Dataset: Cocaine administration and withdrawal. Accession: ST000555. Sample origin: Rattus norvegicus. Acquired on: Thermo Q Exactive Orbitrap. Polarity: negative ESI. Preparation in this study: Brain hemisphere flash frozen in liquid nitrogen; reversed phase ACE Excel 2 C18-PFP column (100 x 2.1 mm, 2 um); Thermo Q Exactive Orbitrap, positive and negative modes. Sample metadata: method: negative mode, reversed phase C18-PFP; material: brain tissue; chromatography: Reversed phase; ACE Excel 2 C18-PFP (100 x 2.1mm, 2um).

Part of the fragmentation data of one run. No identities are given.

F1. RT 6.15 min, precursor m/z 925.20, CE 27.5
<peaks>
(487.19 77)
(488.24 16)
(494.31 38)
(663.18 313)
(664.22 63)
(665.35 13)
(776.75 13)
(815.65 14)
(837.22 999)
(837.99 242)
(838.60 29)
(863.75 50)
(864.61 12)
(894.71 14)
(903.38 52)
(904.18 49)
</peaks>

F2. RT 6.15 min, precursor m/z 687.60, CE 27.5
<peaks>
(227.06 99)
(253.12 289)
(255.17 127)
(281.08 269)
(339.37 119)
(365.29 999)
(366.42 104)
(393.18 602)
(394.17 95)
(567.63 115)
(626.50 637)
(627.52 310)
(643.42 95)
(644.51 322)
(655.61 215)
(658.61 94)
(669.58 151)
(687.63 221)
</peaks>

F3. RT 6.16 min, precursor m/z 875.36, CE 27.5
<peaks>
(712.50 11)
(726.63 57)
(727.59 31)
(728.65 55)
(741.71 999)
(742.67 536)
(743.67 220)
(753.59 16)
(812.66 16)
(813.67 22)
</peaks>

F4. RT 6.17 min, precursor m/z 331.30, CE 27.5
<peaks>
(313.34 999)
(314.28 149)
(331.29 34)
</peaks>

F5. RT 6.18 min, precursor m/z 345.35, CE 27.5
<peaks>
(313.32 999)
(314.28 141)
(331.25 32)
</peaks>

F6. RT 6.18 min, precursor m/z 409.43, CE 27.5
<peaks>
(335.28 999)
(336.25 266)
(349.33 34)
(351.49 11)
(352.31 28)
(353.22 26)
(391.38 128)
(392.37 42)
(394.26 21)
(395.34 14)
</peaks>

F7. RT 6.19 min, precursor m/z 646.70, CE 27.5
<peaks>
(237.16 66)
(263.26 238)
(347.33 132)
(364.43 347)
(365.34 606)
(366.30 147)
(390.42 999)
(391.41 214)
(392.44 68)
(406.42 189)
(598.61 133)
(614.66 319)
(615.83 183)
(616.68 766)
(617.71 352)
(627.61 161)
(628.57 156)
(629.54 54)
</peaks>

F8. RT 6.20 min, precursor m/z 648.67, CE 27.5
<peaks>
(263.15 179)
(264.29 135)
(348.40 99)
(364.34 212)
(365.40 617)
(366.38 534)
(367.37 100)
(390.42 482)
(391.45 754)
(392.41 255)
(406.58 129)
(407.45 169)
(599.76 171)
(615.56 423)
(616.78 261)
(617.70 999)
(618.68 314)
(629.58 152)
</peaks>

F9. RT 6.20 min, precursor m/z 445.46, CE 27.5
<peaks>
(191.04 115)
(192.13 20)
(295.18 54)
(296.27 15)
(313.24 999)
(314.30 219)
(331.36 37)
(415.38 347)
(416.44 119)
(427.39 137)
(428.48 45)
</peaks>

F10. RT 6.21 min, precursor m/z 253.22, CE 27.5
<peaks>
(83.14 14)
(121.09 17)
(154.98 17)
(178.88 17)
(196.98 18)
(205.94 41)
(207.94 46)
(208.96 173)
(210.17 36)
(217.23 35)
(219.94 22)
(221.19 63)
(225.63 21)
(228.72 19)
(233.22 14)
(235.20 643)
(236.21 94)
(253.22 999)
</peaks>

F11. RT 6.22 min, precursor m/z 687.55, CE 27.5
<peaks>
(253.48 58)
(281.54 84)
(311.42 56)
(312.44 57)
(339.28 105)
(365.27 999)
(366.28 112)
(393.37 279)
(394.30 51)
(446.39 51)
(567.66 54)
(626.56 414)
(627.74 330)
(644.59 262)
(645.67 96)
(655.61 47)
(669.33 61)
(687.37 50)
</peaks>

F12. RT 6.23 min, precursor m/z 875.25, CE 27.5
<peaks>
(726.60 47)
(727.68 38)
(728.65 61)
(741.70 999)
(742.69 588)
(743.68 230)
(798.44 14)
(800.71 10)
(812.26 13)
(813.83 23)
(856.73 11)
</peaks>

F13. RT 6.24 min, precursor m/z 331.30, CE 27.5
<peaks>
(313.29 999)
(314.27 234)
(331.26 49)
</peaks>

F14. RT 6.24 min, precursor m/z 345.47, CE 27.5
<peaks>
(313.25 999)
(314.25 225)
(327.24 11)
(331.26 51)
(332.28 12)
</peaks>

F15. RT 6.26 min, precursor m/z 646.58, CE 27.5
<peaks>
(237.18 56)
(263.20 224)
(347.29 107)
(364.37 372)
(365.40 580)
(366.42 155)
(390.39 999)
(391.45 217)
(392.49 54)
(406.45 215)
(598.68 102)
(599.72 55)
(614.63 302)
(615.74 135)
(616.68 723)
(617.66 338)
(627.63 120)
(628.70 91)
</peaks>

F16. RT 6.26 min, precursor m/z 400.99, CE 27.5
<peaks>
(294.85 822)
(295.98 32)
(400.89 999)
</peaks>

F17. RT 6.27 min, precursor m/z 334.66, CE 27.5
<peaks>
(294.86 999)
(296.01 34)
(315.22 240)
(316.27 37)
</peaks>

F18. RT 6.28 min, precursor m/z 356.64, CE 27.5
<peaks>
(189.02 20)
(278.95 12)
(285.22 18)
(289.00 67)
(294.94 999)
(296.35 27)
(305.20 14)
(310.92 194)
(312.43 732)
(313.23 54)
(323.80 12)
(333.42 37)
(337.22 18)
(339.55 39)
(340.59 24)
(354.98 10)
</peaks>

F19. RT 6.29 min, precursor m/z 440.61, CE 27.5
<peaks>
(335.03 96)
(378.26 36)
(378.89 112)
(397.02 21)
(400.84 999)
(401.83 27)
(418.06 37)
</peaks>

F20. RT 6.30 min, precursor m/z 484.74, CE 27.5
<peaks>
(379.10 34)
(401.03 93)
(402.69 18)
(416.16 15)
(440.93 999)
(442.01 21)
(459.03 15)
(462.78 23)
(467.95 10)
</peaks>

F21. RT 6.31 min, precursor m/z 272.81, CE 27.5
<peaks>
(188.92 13)
(228.93 999)
</peaks>

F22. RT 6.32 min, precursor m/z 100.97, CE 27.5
<peaks>
(56.94 250)
(100.91 999)
</peaks>

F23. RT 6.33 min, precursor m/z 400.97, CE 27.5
<peaks>
(188.94 17)
(294.87 814)
(295.97 37)
(356.93 15)
(377.85 43)
(383.13 11)
(386.85 21)
(400.99 999)
</peaks>

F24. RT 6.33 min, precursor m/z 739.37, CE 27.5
<peaks>
(453.36 54)
(511.08 88)
(570.44 153)
(668.00 32)
(677.14 184)
(694.18 318)
(696.84 291)
(698.01 88)
(706.91 794)
(707.68 221)
(717.76 943)
(719.00 999)
(720.82 499)
(722.64 479)
</peaks>

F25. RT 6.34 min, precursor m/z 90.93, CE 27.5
<peaks>
(58.99 34)
(70.90 54)
(88.83 28)
(91.04 999)
</peaks>

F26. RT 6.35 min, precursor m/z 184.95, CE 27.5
<peaks>
(68.99 77)
(80.01 39)
(88.90 449)
(97.03 89)
(109.94 30)
(112.96 78)
(114.98 261)
(123.14 123)
(124.91 29)
(126.97 40)
(139.06 123)
(139.94 99)
(141.01 649)
(149.03 33)
(154.27 39)
(154.92 71)
(166.87 999)
(185.03 285)
</peaks>

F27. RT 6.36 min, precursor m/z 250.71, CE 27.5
<peaks>
(136.96 41)
(179.16 198)
(188.97 419)
(194.25 26)
(195.24 41)
(204.85 136)
(206.21 135)
(206.93 880)
(208.00 52)
(209.55 71)
(219.25 142)
(219.93 140)
(222.98 27)
(228.10 25)
(232.96 999)
(234.28 35)
(236.33 56)
(250.84 59)
</peaks>

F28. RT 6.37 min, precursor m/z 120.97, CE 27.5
<peaks>
(76.95 36)
(120.90 999)
</peaks>

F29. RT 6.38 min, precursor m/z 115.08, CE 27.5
<peaks>
(70.95 69)
(96.95 7)
(115.00 999)
</peaks>

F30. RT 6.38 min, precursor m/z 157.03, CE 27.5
<peaks>
(95.04 8)
(111.02 10)
(111.95 10)
(113.00 54)
(119.98 5)
(127.14 15)
(128.91 11)
(139.00 84)
(157.07 999)
</peaks>
